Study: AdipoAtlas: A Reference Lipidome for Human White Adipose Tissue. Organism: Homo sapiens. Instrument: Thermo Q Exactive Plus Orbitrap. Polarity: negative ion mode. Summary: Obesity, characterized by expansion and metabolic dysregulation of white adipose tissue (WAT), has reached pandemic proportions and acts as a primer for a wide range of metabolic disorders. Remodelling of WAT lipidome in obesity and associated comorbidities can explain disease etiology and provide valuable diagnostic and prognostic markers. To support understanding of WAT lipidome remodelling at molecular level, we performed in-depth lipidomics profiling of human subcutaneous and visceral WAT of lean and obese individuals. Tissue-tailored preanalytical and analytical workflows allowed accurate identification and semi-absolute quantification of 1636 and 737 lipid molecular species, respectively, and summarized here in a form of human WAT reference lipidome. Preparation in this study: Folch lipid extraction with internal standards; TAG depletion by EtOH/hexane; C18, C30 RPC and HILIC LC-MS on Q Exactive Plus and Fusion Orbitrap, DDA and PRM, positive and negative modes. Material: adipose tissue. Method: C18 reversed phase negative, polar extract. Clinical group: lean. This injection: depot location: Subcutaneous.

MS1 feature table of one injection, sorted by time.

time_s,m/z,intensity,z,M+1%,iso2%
1176,655.508,9.1e4,1,48,-
1176,639.521,5.7e4,-,-,-
1176,665.536,5.6e4,1,48,-
1177,709.543,1.6e5,-,-,-
1177,684.531,1.5e5,-,-,-
1177,116.921,7.4e4,-,-,-
1177,766.539,7.0e4,-,-,-
1177,713.556,5.1e4,-,-,-
1177,402.885,4.7e4,-,-,-
1177,708.547,4.6e4,-,-,-
1177,984.706,4.4e4,-,-,-
1178,160.976,1.7e5,-,-,-
1178,243.947,4.6e4,-,-,-
1178,716.524,4.0e4,1,46,-
1178,158.978,1.1e6,-,-,-
1178,294.953,2.7e5,-,-,-
1178,440.889,7.7e4,-,-,-
1179,1178.778,1.0e5,-,-,-
1179,596.563,9.5e4,-,-,-
1179,872.683,6.1e4,-,-,-
1179,657.513,5.7e4,-,-,-
1179,668.546,4.4e4,-,-,-
1179,658.518,6.5e4,-,-,-
1179,629.492,6.3e4,1,43,-
1180,101.934,5.5e4,-,-,-
1180,115.921,4.9e5,-,-,-
1180,683.527,3.4e5,-,-,-
1180,100.933,3.3e5,-,-,-
1180,1179.781,6.3e4,-,-,-
1180,597.566,4.0e4,-,-,-
1181,136.863,7.7e5,-,-,-
1181,158.975,6.8e5,-,-,-
1181,378.918,6.0e5,1,7,-
1181,226.966,5.7e5,1,13,3
1181,446.906,3.4e5,-,-,-
1181,362.941,3.0e5,-,-,-
1181,682.531,1.1e5,-,-,-
1181,527.447,1.1e5,1,36,-
1181,317.951,8.8e4,-,-,-
1181,508.876,7.5e4,-,-,-
1181,372.901,5.9e4,-,-,-
1181,164.947,5.4e4,-,-,-
1181,364.938,4.7e4,-,-,-
1181,664.580,4.4e4,-,-,-
1181,806.648,8.9e4,-,-,-
1181,332.922,5.7e4,-,-,-
1181,210.884,4.4e4,-,-,-
1182,310.931,5.4e5,1,6,-
1182,400.909,5.9e4,-,-,-
1182,453.926,4.6e4,-,-,-
1182,384.935,6.3e5,1,8,3
1182,304.914,8.4e4,-,-,-
1182,650.868,7.6e4,-,-,-
1182,288.936,6.3e4,-,-,-
1183,104.954,9.2e4,-,-,-
1183,254.917,1.3e5,-,-,-
1183,186.929,1.3e5,-,-,-
1183,468.897,6.4e4,-,-,-
1184,452.923,5.1e5,-,-,-
1184,612.549,4.3e5,1,41,30
1184,674.609,3.1e5,1,41,11
1184,520.910,3.1e5,1,10,-
1184,514.893,2.7e5,1,11,-
1184,102.957,2.7e5,-,-,-
1184,306.919,2.2e5,1,5,-
1184,805.645,2.0e5,-,-,-
1184,588.898,1.7e5,1,13,-
1184,639.568,1.4e5,1,34,10
1184,656.885,9.4e4,-,-,-
1184,159.976,8.6e4,-,-,-
1184,430.928,7.9e4,-,-,-
1184,390.892,6.1e4,-,-,-
1184,718.856,4.9e4,-,-,-
1184,498.916,4.8e4,-,-,-
1184,296.951,4.6e4,-,-,-
1184,873.632,4.2e4,-,-,-
1184,100.905,2.1e5,-,-,-
1185,164.927,1.2e5,-,-,-
1185,322.904,8.7e4,-,-,-
1185,333.938,4.7e4,-,-,-
1185,374.906,1.3e5,-,-,-
1185,436.877,5.6e4,-,-,-
1185,170.944,4.7e4,-,-,-
1185,504.864,4.6e4,-,-,-
1186,238.932,2.0e5,-,-,-
1186,582.881,1.6e5,-,-,-
1186,100.904,1.4e5,-,-,-
1186,308.916,7.9e4,-,-,-
1186,191.946,4.2e4,-,-,-
1186,724.873,4.2e4,-,-,-
1186,442.894,9.8e4,-,-,-
1187,300.902,6.0e4,-,-,-
1187,576.864,5.4e4,-,-,-
1187,536.884,5.2e4,-,-,-
1187,458.879,5.0e4,-,-,-
1188,817.644,4.1e5,-,-,-
1188,129.976,1.7e5,-,-,-
1188,510.881,8.4e4,-,-,-
1188,1263.830,7.3e4,1,88,-
1188,232.915,6.7e4,-,-,-
1188,578.869,5.2e4,-,-,-
1188,886.635,5.1e4,1,33,-
1188,566.903,4.4e4,-,-,-
1188,953.618,4.4e4,-,-,-
1188,146.966,4.1e4,-,-,-
1188,166.924,4.1e4,-,-,-
1190,102.902,9.1e4,-,-,-
1191,665.593,8.8e4,1,17,-
1191,846.668,5.5e4,-,-,-
1193,796.547,2.5e5,1,42,11
1193,818.648,1.9e5,1,33,-
1193,1152.762,1.4e5,1,60,22
1193,1016.725,9.1e4,1,60,22
1193,239.060,5.0e4,-,-,-
1193,664.590,2.0e5,-,-,-
1193,778.576,1.3e5,1,54,20
1193,864.535,9.9e4,1,48,-
1193,885.631,8.1e4,-,-,-
1193,702.544,5.0e4,-,-,-
1193,654.560,4.3e4,-,-,-
1194,368.889,7.7e4,-,-,-
1194,845.666,6.2e4,-,-,-
1194,932.522,5.8e4,-,-,-
1194,160.976,1.4e5,-,-,-
1194,912.651,4.5e4,-,-,-
1196,316.948,1.1e6,-,-,-
1196,691.608,5.1e5,-,-,-
1196,816.613,4.9e5,1,47,10
1196,843.660,4.2e5,1,50,-
1196,680.575,2.5e5,1,45,21
1196,884.600,1.2e5,1,48,-
1196,911.647,8.6e4,-,-,-
1196,707.594,8.1e4,1,42,-
1196,240.929,6.7e4,-,-,-
1196,696.615,5.3e4,-,-,-
1196,979.634,4.9e4,1,60,-
1196,376.904,4.3e4,-,-,-
1197,692.611,1.2e5,-,-,-
1197,952.587,5.1e4,-,-,-
1200,690.604,1.1e6,-,-,-
1200,134.865,9.7e5,-,-,-
1200,790.597,4.7e4,-,-,-
1203,818.628,1.3e5,1,57,15
1203,628.544,5.6e4,1,37,-
1204,995.656,7.0e4,-,-,-
1204,868.643,4.0e4,-,-,-
1205,638.573,6.0e5,1,46,10
1205,993.650,3.8e5,-,-,-
1205,927.669,1.8e5,-,-,-
1205,1062.641,1.1e5,-,-,-
1205,1129.624,7.7e4,-,-,-
1205,754.576,7.4e4,1,52,-
1205,1055.620,6.1e4,1,61,-
1205,860.685,2.3e5,1,18,-
1205,987.633,8.5e4,-,-,-
1207,847.646,1.3e5,-,-,-
1207,990.709,5.3e4,-,-,-
1207,909.637,4.0e4,1,51,-
1207,115.921,1.6e5,-,-,-
1208,925.663,1.1e6,1,55,-
1208,664.589,5.7e5,1,44,11
1208,662.609,7.3e4,1,45,-
1208,988.637,4.4e4,-,-,-
1209,648.594,9.4e4,-,-,-
1209,915.634,7.1e4,-,-,-
1209,102.854,5.3e4,-,-,-
1209,983.621,4.3e4,-,-,-
1209,994.653,2.1e5,-,-,-
1209,1061.637,1.6e5,-,-,-
1209,797.651,1.4e5,-,-,-
1209,969.714,5.4e4,-,-,-
1209,1130.628,4.9e4,-,-,-
1210,649.597,4.7e4,-,-,-
1210,928.673,4.1e4,-,-,-
1211,654.560,5.2e4,-,-,-
1213,134.865,9.4e5,-,-,-
1213,854.673,4.5e5,1,51,16
1213,750.544,1.5e5,1,54,-
1213,798.654,9.1e4,-,-,-
1213,968.711,9.0e4,-,-,-
1213,792.612,8.6e4,-,-,-
1213,700.529,8.4e4,-,-,-
1213,848.650,7.5e4,-,-,-
1213,922.660,6.0e4,1,68,-
1213,916.638,4.3e4,1,65,-
1213,844.644,4.3e4,1,50,-
1216,636.594,2.5e5,-,-,-
1216,692.620,1.1e5,1,51,-
1217,637.597,9.6e4,1,27,-
1220,821.631,1.4e5,-,-,-
1220,710.630,7.3e4,1,50,-
1220,134.865,9.9e5,-,-,-
1221,771.635,1.4e5,-,-,-
1222,822.635,6.3e4,-,-,-
1222,772.586,4.7e4,-,-,-
1223,828.657,6.3e5,1,51,-
1223,901.653,1.8e5,-,-,-
1223,678.604,1.3e5,1,58,9
1223,726.544,7.1e4,1,62,-
1224,772.639,6.8e4,-,-,-
